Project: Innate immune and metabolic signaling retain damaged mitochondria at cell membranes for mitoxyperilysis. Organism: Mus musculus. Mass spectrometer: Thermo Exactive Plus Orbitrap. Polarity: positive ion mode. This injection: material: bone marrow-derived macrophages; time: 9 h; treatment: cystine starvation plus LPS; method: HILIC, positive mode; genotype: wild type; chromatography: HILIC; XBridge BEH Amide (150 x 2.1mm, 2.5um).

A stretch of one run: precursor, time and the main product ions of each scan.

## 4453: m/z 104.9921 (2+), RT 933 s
(54.4295,77)
(68.2775,75)
(70.1745,75)
(74.6019,86)
(79.3165,85)
(90.8414,84)
(117.3545,100)

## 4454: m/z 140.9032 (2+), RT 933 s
(75.0998,5)
(80.9478,98)
(82.9448,100)

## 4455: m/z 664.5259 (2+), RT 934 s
(80.9478,100)
(82.9448,23)
(138.9064,18)
(140.9034,10)
(196.8649,35)
(198.8620,30)
(200.8590,4)
(254.8232,22)
(256.8202,31)
(258.8172,6)

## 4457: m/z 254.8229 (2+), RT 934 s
(80.9478,100)

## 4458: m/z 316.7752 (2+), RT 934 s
(80.9478,100)
(82.9448,70)
(138.9063,3)
(140.9034,6)

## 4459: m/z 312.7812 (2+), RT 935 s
(80.9478,100)
(138.9064,6)

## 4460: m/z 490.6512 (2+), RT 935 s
(80.9478,100)
(82.9448,33)
(138.9064,17)
(140.9034,14)
(196.8650,11)
(198.8620,18)
(200.8590,3)
(256.8203,3)

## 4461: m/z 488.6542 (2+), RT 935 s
(80.9478,100)
(82.9448,16)
(138.9064,21)
(140.9034,7)
(196.8650,17)
(198.8620,10)

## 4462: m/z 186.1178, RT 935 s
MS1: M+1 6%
(61.0531,1)
(71.0522,1)
(165.1414,1)
(186.1181,100)

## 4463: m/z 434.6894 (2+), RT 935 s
(80.9478,100)
(82.9448,79)
(138.9064,7)
(140.9034,14)
(142.9005,4)
(198.8620,11)
(200.8590,7)

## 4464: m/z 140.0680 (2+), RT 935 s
(74.0964,46)
(96.0783,2)
(114.0889,7)
(116.9719,2)
(140.0681,100)

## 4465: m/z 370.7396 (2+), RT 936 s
(80.9478,100)
(138.9064,16)
(196.8650,6)

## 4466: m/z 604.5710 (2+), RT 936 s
(80.9478,100)
(82.9448,12)
(138.9064,25)
(140.9035,6)
(196.8650,39)
(198.8620,17)
(254.8233,19)
(256.8203,13)

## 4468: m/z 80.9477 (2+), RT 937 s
(56.1143,1)
(61.7746,1)
(64.4275,1)
(65.3840,1)
(67.0220,1)
(78.4121,2)
(80.9478,100)

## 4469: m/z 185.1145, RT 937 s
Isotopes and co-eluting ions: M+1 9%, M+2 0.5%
(82.9600,1)
(85.9507,1)
(185.1148,100)

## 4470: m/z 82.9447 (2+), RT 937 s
(54.9518,1)
(76.2029,1)
(82.9448,100)
(95.2620,1)
(97.9110,1)
(102.3312,1)

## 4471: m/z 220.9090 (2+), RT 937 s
(80.9478,100)
(104.9922,5)

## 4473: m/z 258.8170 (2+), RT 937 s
(80.9478,97)
(82.9448,100)
(140.9034,4)

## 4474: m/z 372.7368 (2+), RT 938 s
(80.9478,100)
(82.9448,21)
(138.9064,13)
(140.9034,7)
(196.8649,3)

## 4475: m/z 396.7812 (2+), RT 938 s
(80.9478,100)
(82.9448,26)
(104.9922,7)
(138.9064,8)
(140.9034,5)
(198.8620,3)

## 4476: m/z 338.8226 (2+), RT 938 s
(80.9478,100)
(82.9448,35)
(104.9922,10)
(138.9064,4)
(140.9034,4)

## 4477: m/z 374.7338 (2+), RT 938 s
(80.9478,100)
(82.9448,53)
(138.9064,11)
(140.9034,14)
(198.8620,5)

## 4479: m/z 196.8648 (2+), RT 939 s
(80.9478,100)
(132.9582,4)
(155.9741,3)

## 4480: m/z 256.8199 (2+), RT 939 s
(80.9478,100)
(82.9448,38)
(140.0681,37)

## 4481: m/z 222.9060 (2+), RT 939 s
(80.9478,99)
(82.9448,100)
(104.9923,11)

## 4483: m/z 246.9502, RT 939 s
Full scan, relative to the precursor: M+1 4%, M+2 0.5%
(82.9448,100)
(104.9922,44)

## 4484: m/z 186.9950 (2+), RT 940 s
(104.9922,100)

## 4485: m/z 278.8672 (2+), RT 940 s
(80.9478,100)
(104.9922,13)

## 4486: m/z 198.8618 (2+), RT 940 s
(80.9478,100)
(82.9448,54)
(116.9718,25)
(131.9955,10)
(134.9586,3)
(152.9691,7)
(157.9747,5)
(175.9852,20)

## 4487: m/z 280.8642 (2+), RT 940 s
(80.9478,100)
(82.9448,50)
(104.9923,12)

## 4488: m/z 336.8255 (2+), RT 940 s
(80.9478,100)
(90.9765,7)
(104.9922,80)
(186.9953,5)

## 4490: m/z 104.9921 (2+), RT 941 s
(52.8863,67)
(54.0721,73)
(58.0739,72)
(70.6528,88)
(83.7152,85)
(84.2307,85)
(96.7531,80)
(99.1214,100)
(116.1712,74)
(123.0413,95)

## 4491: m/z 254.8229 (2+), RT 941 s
(90.9766,23)
(104.9922,100)

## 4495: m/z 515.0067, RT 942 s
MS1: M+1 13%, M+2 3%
(104.9922,100)
(186.9952,65)
(268.9977,4)

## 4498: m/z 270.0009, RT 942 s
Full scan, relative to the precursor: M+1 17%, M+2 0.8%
(104.9922,100)
(105.9956,49)

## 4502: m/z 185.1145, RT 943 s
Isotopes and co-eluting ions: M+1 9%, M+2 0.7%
(63.0793,1)
(64.0851,1)
(81.0450,1)
(109.0313,1)
(110.8788,1)
(120.0009,1)
(161.0690,1)
(185.1147,100)

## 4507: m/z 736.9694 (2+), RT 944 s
(80.9478,25)
(104.9922,77)
(162.9507,5)
(186.9952,100)
(244.9534,39)
(268.9977,37)

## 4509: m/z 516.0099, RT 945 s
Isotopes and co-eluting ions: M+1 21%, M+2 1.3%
(104.9922,100)
(105.9955,20)
(186.9951,54)
(187.9985,26)

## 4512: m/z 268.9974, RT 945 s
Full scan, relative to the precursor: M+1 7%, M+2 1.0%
(104.9922,100)

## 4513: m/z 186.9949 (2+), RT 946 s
(104.9922,100)

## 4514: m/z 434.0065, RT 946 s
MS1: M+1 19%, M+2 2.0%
(104.9922,100)
(105.9955,24)
(186.9952,15)
(187.9985,10)

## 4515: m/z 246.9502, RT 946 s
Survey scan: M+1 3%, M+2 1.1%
(82.9448,100)
(104.9922,45)

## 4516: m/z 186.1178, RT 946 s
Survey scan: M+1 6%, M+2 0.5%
(69.9529,1)
(84.9904,1)
(107.0300,1)
(141.8988,1)
(167.0344,1)
(186.1180,100)

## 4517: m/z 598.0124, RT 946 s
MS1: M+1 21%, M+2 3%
(104.9922,100)
(105.9955,16)
(186.9952,77)
(187.9985,31)
(268.9977,7)
(270.0012,5)

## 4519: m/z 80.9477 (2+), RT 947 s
(54.0341,6)
(58.3830,1)
(60.3206,1)
(61.5211,1)
(80.9478,100)
(84.9633,1)
(88.0798,1)
(98.3090,1)

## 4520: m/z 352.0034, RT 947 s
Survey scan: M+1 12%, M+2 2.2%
(104.9922,100)
(105.9956,32)
(186.9953,8)
(187.9986,7)

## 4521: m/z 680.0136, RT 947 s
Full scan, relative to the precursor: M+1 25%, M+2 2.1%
(104.9922,71)
(105.9955,9)
(186.9951,100)
(187.9985,33)
(268.9977,27)
(270.0011,16)

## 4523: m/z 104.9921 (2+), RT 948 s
(70.3665,87)
(74.6144,92)
(78.9457,96)
(80.3411,89)
(83.6258,93)
(95.2062,88)
(111.4101,100)
(116.9638,90)
(118.6319,95)

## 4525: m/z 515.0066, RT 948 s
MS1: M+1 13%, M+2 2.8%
(104.9922,100)
(186.9952,68)
(268.9977,4)

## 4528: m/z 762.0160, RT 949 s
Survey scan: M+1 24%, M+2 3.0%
(104.9922,69)
(105.9955,7)
(186.9951,100)
(187.9985,25)
(268.9977,38)
(270.0011,15)

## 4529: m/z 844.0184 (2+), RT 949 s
(104.9921,54)
(105.9955,5)
(186.9951,100)
(187.9984,23)
(268.9977,58)
(270.0011,21)

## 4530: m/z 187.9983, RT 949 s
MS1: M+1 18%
(104.9922,98)
(105.9956,100)
(165.0083,4)

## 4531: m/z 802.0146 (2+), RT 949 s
(186.9952,69)
(268.9978,100)
(270.0012,3)
(351.0006,3)
(433.0038,5)

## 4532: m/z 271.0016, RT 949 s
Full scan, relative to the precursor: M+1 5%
(104.9922,100)
(105.9956,11)
(106.9964,45)

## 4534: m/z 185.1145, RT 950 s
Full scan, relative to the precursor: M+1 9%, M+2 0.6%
(53.2955,1)
(101.2922,1)
(106.7531,1)
(110.2624,1)
(115.8075,1)
(124.2065,1)
(158.3752,1)
(185.1147,100)

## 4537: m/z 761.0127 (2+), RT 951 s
(104.9922,57)
(186.9951,100)
(268.9977,41)

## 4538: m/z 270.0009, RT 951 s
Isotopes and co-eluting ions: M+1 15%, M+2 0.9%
(104.9922,100)
(105.9956,49)

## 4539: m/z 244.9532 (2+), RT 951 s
(80.9478,100)
(104.9922,44)

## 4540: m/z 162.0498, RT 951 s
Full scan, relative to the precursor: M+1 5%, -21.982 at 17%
(162.0500,100)

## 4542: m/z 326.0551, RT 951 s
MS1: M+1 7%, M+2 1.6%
(162.0499,100)
